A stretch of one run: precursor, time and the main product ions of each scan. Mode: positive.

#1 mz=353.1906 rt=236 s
85.068   8
107.082   5
141.085   5
171.107   5
177.095   7
178.092   5
183.102   5
186.125   5
193.116   7
197.073   6
211.115   8
223.101   6
233.155   11
251.133   8
259.201   6
264.077   5
293.155   11
294.178   5
295.124   7
299.164   6
315.240   6
316.184   6
333.213   6
335.090   8
335.187   7
351.180   42
351.212   100
353.196   83

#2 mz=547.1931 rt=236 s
89.056   3
199.096   3
209.059   2
219.146   2
233.075   9
261.105   6
271.163   2
286.029   2
301.114   2
305.141   2
308.141   2
309.129   3
309.172   3
337.103   100
337.191   3
338.064   5
338.108   14
369.201   2
489.162   2
531.217   2

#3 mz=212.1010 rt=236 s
95.093   8
99.047   15
100.048   6
105.034   41
125.060   6
133.106   6
134.911   7
149.013   8
149.058   100
150.056   13
153.118   8
165.126   6
175.111   5
175.146   18
176.134   3
193.133   5
193.167   6
197.011   8
201.146   9

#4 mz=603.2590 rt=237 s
243.106   2
245.115   3
261.101   16
262.064   4
262.111   6
291.157   3
337.099   3
364.959   2
365.026   4
365.135   100
365.199   2
365.237   3
366.128   15
367.125   2
367.174   4
369.187   3
385.187   2
395.149   2
459.163   3
486.179   2

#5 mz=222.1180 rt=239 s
82.013   86
91.058   86
155.106   80
164.049   95
164.977   64
165.032   79
175.108   100
181.117   95
203.087   63
205.027   86
205.121   37
217.087   70

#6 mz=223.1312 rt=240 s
94.077   15
95.052   13
121.101   14
123.959   2
135.081   5
141.089   7
205.118   22
207.127   6
217.996   6
223.129   100

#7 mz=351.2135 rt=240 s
97.066   4
99.044   6
112.050   4
127.111   5
161.129   3
163.066   5
171.087   4
183.106   6
185.084   4
189.103   5
190.131   4
235.126   5
237.108   4
259.193   7
277.187   4
281.058   4
287.212   4
291.121   3
295.185   6
331.164   5
331.194   4
333.187   5
348.799   3
349.105   4
349.152   23
349.197   56
349.253   6
351.208   100

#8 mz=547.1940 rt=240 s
101.051   4
141.088   5
163.075   4
179.070   4
215.187   5
233.071   14
239.119   4
241.043   4
249.154   4
251.112   4
261.114   21
262.116   6
302.140   5
307.193   7
308.146   5
309.205   7
322.201   4
337.106   100
338.099   14
339.115   4
349.194   4
353.048   4
372.666   5
431.206   4
489.252   5
511.319   5
527.356   5
545.302   7

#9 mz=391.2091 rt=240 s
110.070   7
125.095   6
149.021   10
167.098   7
179.050   5
204.099   6
205.120   5
251.130   7
261.126   8
275.126   5
285.109   8
286.068   5
305.155   7
317.175   5
331.063   6
331.164   9
340.165   7
347.171   6
351.148   5
367.217   6
373.203   5
374.239   5
375.224   6
389.078   7
389.141   5
389.192   13
389.258   6
391.210   100

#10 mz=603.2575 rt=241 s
219.104   2
261.108   29
262.118   6
263.120   4
365.135   100
365.195   4
366.088   3
366.137   26
367.151   3
367.214   7

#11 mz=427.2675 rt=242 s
99.046   11
151.110   13
161.049   12
163.111   14
167.020   13
167.110   14
178.999   14
183.102   12
183.129   11
203.132   11
211.127   20
223.093   19
233.094   12
247.131   12
251.122   12
257.080   13
261.069   11
293.026   15
300.144   12
313.103   14
337.061   15
399.115   13
409.157   12
409.221   12
425.177   21
425.230   28
425.368   13
427.264   100

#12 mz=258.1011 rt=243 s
105.014   13
105.033   45
133.020   13
141.063   20
143.108   17
160.992   66
163.073   100
164.080   24
178.996   15
179.178   16
191.059   12
197.017   8
199.006   12
209.057   18
213.161   16
215.016   37
216.008   16
216.144   12
232.088   14
239.155   12
240.092   4
240.141   38

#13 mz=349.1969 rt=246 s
99.035   7
107.085   6
149.089   4
163.072   7
167.147   7
173.120   11
193.083   6
205.126   6
209.121   6
215.025   6
216.137   5
217.123   5
218.110   6
226.101   5
233.107   4
249.144   4
253.020   5
255.075   4
260.167   5
272.136   5
293.212   11
295.087   6
312.055   5
329.092   8
329.217   8
333.177   5
347.186   8
349.195   100

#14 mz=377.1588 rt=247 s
149.029   27
149.063   56
150.066   20
159.093   18
160.994   20
175.094   43
176.102   18
185.129   23
189.112   38
190.114   46
193.098   18
211.090   18
215.010   27
215.073   20
234.996   19
237.032   24
258.097   100
303.182   18
311.180   20
321.207   28
324.245   23
329.157   42
357.203   29
359.077   19
359.203   47
361.169   36
375.175   46
375.214   29

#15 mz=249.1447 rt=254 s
110.086   4
157.100   9
173.097   5
189.167   5
229.107   5
230.143   9
231.094   5
231.137   12
233.156   4
249.142   100

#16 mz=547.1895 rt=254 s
136.865   2
167.061   2
209.117   3
233.079   9
251.750   2
261.106   6
261.162   2
277.148   2
288.087   2
293.208   4
295.127   2
307.153   2
309.157   2
335.227   3
337.103   100
337.220   3
338.111   25
339.053   2
339.090   2
339.160   2
355.067   2
366.226   2
407.171   2
475.014   3
532.320   3
545.030   2
545.209   3
545.291   3

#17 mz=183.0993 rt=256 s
113.027   8
113.963   4
123.120   12
125.059   6
125.093   6
159.943   9
165.089   15
165.120   10
166.058   8
180.026   6
181.077   8
183.098   100

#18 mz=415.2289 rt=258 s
99.044   27
109.065   31
109.104   25
125.099   30
133.094   29
137.100   32
143.087   32
166.090   26
171.104   43
175.098   28
176.140   28
177.163   25
189.108   70
192.078   27
195.139   28
243.099   27
253.183   27
261.075   26
261.107   100
262.091   37
273.167   26
295.231   41
302.233   39
324.221   27
333.197   31
386.166   27
397.214   72
399.193   44

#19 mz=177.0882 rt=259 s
176.115   11
177.040   14
177.087   100
177.122   11

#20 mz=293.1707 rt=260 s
81.070   35
97.066   60
117.061   37
119.075   31
123.038   81
143.070   26
149.096   35
151.069   60
167.088   27
176.951   44
183.093   84
189.119   47
193.111   29
209.110   33
211.059   27
227.122   30
233.087   33
235.097   42
235.127   100
245.189   31
247.070   30
267.026   32
269.003   32
277.180   71
277.220   57
284.118   29
286.117   27
291.164   30

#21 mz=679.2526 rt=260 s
265.145   2
337.104   38
338.107   8
351.224   2
353.228   2
365.135   100
365.194   3
366.141   23
367.137   4
367.174   2
369.219   3
471.190   3

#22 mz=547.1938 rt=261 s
137.128   3
144.120   2
193.120   3
201.116   2
209.116   4
211.130   3
233.078   13
250.939   2
256.132   2
311.127   2
324.144   2
337.023   3
337.103   100
337.164   3
338.102   28
339.097   5
346.192   2
365.105   2
386.209   2
405.178   5
425.280   2
433.148   3
433.206   2
473.193   2
487.271   2
492.259   2
492.319   3
545.254   6

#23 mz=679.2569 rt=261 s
243.099   2
337.101   50
338.106   11
349.202   3
351.208   5
353.233   5
365.012   2
365.134   100
366.137   21
367.146   3
367.181   3
367.213   4
677.365   2

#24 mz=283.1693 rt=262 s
81.069   4
95.089   5
102.064   6
107.049   100
108.055   7
111.119   5
121.098   5
129.096   4
132.992   5
133.065   9
143.092   9
147.078   8
153.125   7
160.995   5
175.109   5
181.153   7
189.112   22
189.126   18
197.008   4
223.235   6
225.084   5
237.171   7
247.244   8
260.034   5
265.208   9
265.258   7
266.214   6
281.181   5

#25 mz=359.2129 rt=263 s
93.072   19
106.038   33
141.047   19
156.095   17
160.133   20
163.071   100
164.076   52
165.124   18
174.090   20
175.126   15
187.092   18
189.104   28
197.108   17
200.102   16
207.988   16
229.101   16
230.053   20
239.129   17
261.206   17
273.112   18
293.214   20
308.107   17
321.210   33
339.218   23
339.246   40
340.216   17
351.183   21
357.203   25

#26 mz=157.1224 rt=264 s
93.071   72
96.093   34
97.063   36
111.105   30
116.106   11
139.073   45
139.111   100
141.085   32

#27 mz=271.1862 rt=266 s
93.069   3
95.079   4
125.077   5
126.129   5
127.121   6
149.060   4
156.105   5
184.008   5
185.098   4
211.058   4
211.103   2
217.003   5
219.110   3
221.109   4
235.204   12
253.179   8
253.217   1
254.130   4
254.155   11
258.876   2
269.155   8
271.189   100

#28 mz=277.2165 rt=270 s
117.077   26
151.081   14
151.104   6
157.089   25
163.147   23
165.109   17
175.138   14
181.118   13
191.086   23
213.101   19
217.145   19
219.032   13
233.132   10
235.174   17
241.152   16
245.068   30
260.128   13
269.138   9
275.144   24
277.220   100

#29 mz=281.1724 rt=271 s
85.103   6
107.054   7
108.049   5
120.081   5
127.110   5
133.056   5
135.113   5
141.093   9
149.086   7
157.106   5
191.168   5
195.108   8
197.050   7
197.094   5
202.125   5
205.096   6
211.076   11
219.060   6
225.074   7
229.111   5
247.234   5
263.137   7
263.172   6
263.207   5
279.122   5
279.147   5
279.186   7
281.171   100

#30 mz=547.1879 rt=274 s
127.100   3
165.134   3
183.098   3
209.047   2
217.141   2
221.099   3
233.076   11
261.101   5
262.096   2
269.164   2
273.157   2
279.117   3
309.147   3
321.206   3
322.225   3
335.165   2
337.103   100
338.104   14
339.118   3
344.216   2
349.091   2
390.195   3
401.192   3
476.079   3
544.307   3
545.224   2
545.304   5
545.353   5

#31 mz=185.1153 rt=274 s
107.088   6
146.959   4
149.101   15
163.143   15
167.102   9
167.148   9
170.062   15
185.115   100

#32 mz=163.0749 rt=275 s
91.045   9
105.033   29
121.036   7
163.071   100

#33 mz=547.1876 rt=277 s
109.103   2
124.085   2
185.107   3
219.103   2
225.071   2
225.128   2
233.049   3
233.076   15
234.069   3
261.067   2
261.113   3
267.159   4
307.142   4
335.168   4
336.943   3
337.106   100
337.176   3
338.107   23
365.134   5
387.206   4
388.179   2
526.288   3
526.347   3
527.321   2
544.284   2
545.220   2
545.296   9
545.351   4

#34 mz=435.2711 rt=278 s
112.083   6
132.102   4
179.110   5
184.103   4
188.117   5
201.127   7
209.105   4
211.085   7
216.149   5
222.110   5
229.113   4
242.114   6
245.135   6
249.136   6
261.110   7
263.089   5
273.103   5
323.102   5
334.148   5
335.159   5
351.165   8
391.239   5
418.254   5
433.123   5
433.205   13
433.250   30
433.295   10
435.266   100

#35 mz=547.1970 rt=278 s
128.090   2
130.008   2
149.129   2
170.092   3
183.096   3
184.077   3
233.080   10
234.029   3
234.078   4
261.118   3
291.099   3
295.143   3
335.180   8
337.040   5
337.104   100
337.213   3
338.056   5
338.098   11
339.113   3
339.187   3
371.236   2
403.209   2
428.271   2
454.173   3
527.290   2
545.233   3
545.287   2
545.315   2

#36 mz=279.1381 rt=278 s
95.052   20
95.078   13
95.085   20
105.077   29
106.038   20
107.092   38
132.060   14
137.132   17
146.107   20
157.122   17
165.047   27
169.126   15
179.146   18
201.081   25
207.179   19
234.171   16
237.101   14
239.134   30
248.167   19
255.083   18
259.048   15
259.207   38
260.222   16
261.121   13
261.225   33
263.074   14
277.203   32
279.141   100

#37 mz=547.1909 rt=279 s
140.041   3
149.062   4
155.101   2
195.106   3
199.084   2
233.081   18
234.061   2
234.082   4
237.114   3
261.063   2
265.124   2
309.183   2
321.092   2
328.233   2
333.166   3
335.172   3
336.939   4
337.103   100
337.243   2
338.108   31
339.105   6
339.183   3
391.248   3
403.250   3
493.134   2
501.231   2
545.264   4
545.324   7

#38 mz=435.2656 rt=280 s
98.070   3
99.038   4
109.085   4
123.039   4
157.094   4
207.116   3
217.068   3
217.114   3
228.128   4
235.052   3
235.071   6
241.170   4
245.138   4
259.158   4
263.168   3
267.154   3
273.094   3
335.184   3
337.205   3
377.234   4
391.267   4
400.243   4
407.246   3
417.270   6
433.228   25
433.255   21
433.304   6
435.269   100

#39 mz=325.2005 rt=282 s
98.085   26
121.105   19
125.100   35
146.997   19
154.122   19
166.090   31
167.063   17
167.143   19
169.103   24
185.140   20
193.104   17
193.125   19
205.118   35
211.106   31
221.120   32
247.226   25
249.156   28
263.153   24
269.111   19
289.179   84
291.195   43
293.159   19
307.182   36
307.207   24
307.232   22
309.172   40
323.175   100
323.223   20

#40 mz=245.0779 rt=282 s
99.047   19
109.060   20
161.028   9
165.086   14
184.138   10
192.132   14
218.067   13
221.071   10
245.075   100

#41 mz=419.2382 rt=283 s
97.106   6
173.113   5
183.134   5
189.084   8
213.131   7
227.114   5
233.021   5
241.167   5
245.137   6
252.966   5
256.150   7
257.126   8
261.084   5
261.108   6
262.100   5
269.093   6
306.197   7
321.170   6
359.193   5
382.282   5
400.197   5
401.225   7
403.203   10
417.137   7
417.165   10
417.215   19
417.276   5
419.243   100

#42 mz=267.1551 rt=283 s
93.068   3
95.080   2
105.032   5
141.096   4
165.085   4
174.989   5
203.184   3
207.081   3
209.098   6
210.156   4
220.128   6
248.048   4
249.131   13
251.164   10
251.208   5
265.129   3
267.156   100

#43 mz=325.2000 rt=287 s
97.090   22
123.086   31
149.096   23
149.140   19
155.110   24
161.130   19
165.125   19
191.106   79
192.051   17
197.000   18
199.170   18
209.101   28
211.168   25
228.189   20
261.158   17
265.147   20
266.207   23
267.194   19
279.198   33
283.270   19
289.185   75
291.167   20
291.193   23
307.185   56
308.270   17
309.202   37
323.180   44
325.197   100

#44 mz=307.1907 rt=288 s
109.096   24
125.097   24
141.052   20
145.045   19
152.077   21
169.099   24
169.123   21
170.957   17
173.128   20
179.127   26
191.106   18
193.128   18
211.133   22
215.172   33
227.038   17
229.068   20
233.144   33
237.103   21
245.142   24
245.196   22
249.124   17
252.025   19
273.181   41
283.044   20
289.184   100
291.184   50
303.114   17
305.159   23

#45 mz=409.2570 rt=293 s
95.085   39
122.899   47
183.120   43
187.060   34
189.112   32
195.141   34
227.132   39
230.920   41
243.105   35
249.138   38
262.221   34
269.111   36
297.151   37
302.075   37
309.201   36
321.242   88
330.683   42
335.228   38
339.219   43
351.133   33
359.252   39
368.141   35
373.294   43
375.219   34
390.189   32
407.172   37
407.204   74
407.242   100

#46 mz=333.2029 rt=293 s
93.069   3
97.067   2
99.080   2
102.051   4
109.095   3
119.015   2
137.096   3
149.037   8
149.058   27
150.065   2
153.105   4
159.103   3
167.094   3
173.120   8
189.110   7
191.135   3
201.106   3
223.096   4
229.199   3
279.236   7
295.230   2
297.227   7
299.233   2
314.132   2
315.101   2
315.126   3
331.189   8
333.200   100

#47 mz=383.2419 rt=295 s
85.062   11
133.105   11
134.857   9
163.076   10
189.125   14
192.106   13
207.137   14
223.131   10
228.170   9
245.186   9
249.141   11
254.174   9
263.212   11
274.187   11
275.202   13
290.951   12
291.132   10
291.188   58
292.208   10
297.108   10
363.209   10
365.230   100
366.184   16
366.232   32
367.207   21
367.239   11
381.185   53
381.245   21

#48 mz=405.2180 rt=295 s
101.054   22
163.078   35
179.128   20
180.995   19
181.116   19
189.131   20
229.138   100
237.159   21
239.145   19
245.117   19
247.080   36
259.149   21
274.199   19
280.265   23
295.212   32
299.230   24
305.130   26
331.134   20
331.232   26
337.115   25
347.140   19
351.261   61
352.264   31
365.156   20
369.271   48
387.250   22
403.200   33
403.291   22

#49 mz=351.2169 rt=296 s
91.049   17
95.087   32
99.072   15
133.105   28
149.121   23
159.126   19
161.092   18
161.131   19
167.111   14
175.089   18
186.137   16
191.020   22
195.097   14
213.121   16
253.141   20
259.208   27
261.210   20
267.087   23
267.125   16
280.063   19
289.213   19
299.063   15
331.174   29
333.211   22
333.256   15
349.167   37
349.201   100
349.264   21

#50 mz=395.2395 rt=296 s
99.041   14
99.085   19
111.045   18
136.100   15
143.109   15
150.011   13
195.104   17
201.165   16
205.152   16
222.144   16
223.124   16
229.158   21
234.071   13
237.147   13
241.112   22
249.141   18
251.154   13
269.214   14
298.044   14
298.267   17
303.240   47
333.158   15
335.212   30
377.243   24
379.313   13
385.185   15
393.231   65
395.242   100

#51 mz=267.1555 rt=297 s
93.994   4
97.025   6
107.083   4
133.070   4
135.083   5
139.094   3
140.088   7
157.120   3
159.112   9
167.061   4
167.093   4
171.122   7
177.124   13
186.140   5
191.013   5
197.096   4
215.178   4
219.138   5
231.115   5
233.165   6
245.038   3
247.978   4
248.253   5
249.132   4
251.152   4
265.213   3
265.230   4
267.153   100

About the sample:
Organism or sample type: Homo sapiens
Acquired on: maXis
Preparation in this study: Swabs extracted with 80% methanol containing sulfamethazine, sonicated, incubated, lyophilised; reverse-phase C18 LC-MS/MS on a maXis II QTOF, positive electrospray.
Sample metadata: clinical group: deceased; treatment: decomposition of donor body outdoors; method: reverse phase C18, positive ESI, maXis II; extract: 80% methanol; material: skin swab
Dataset: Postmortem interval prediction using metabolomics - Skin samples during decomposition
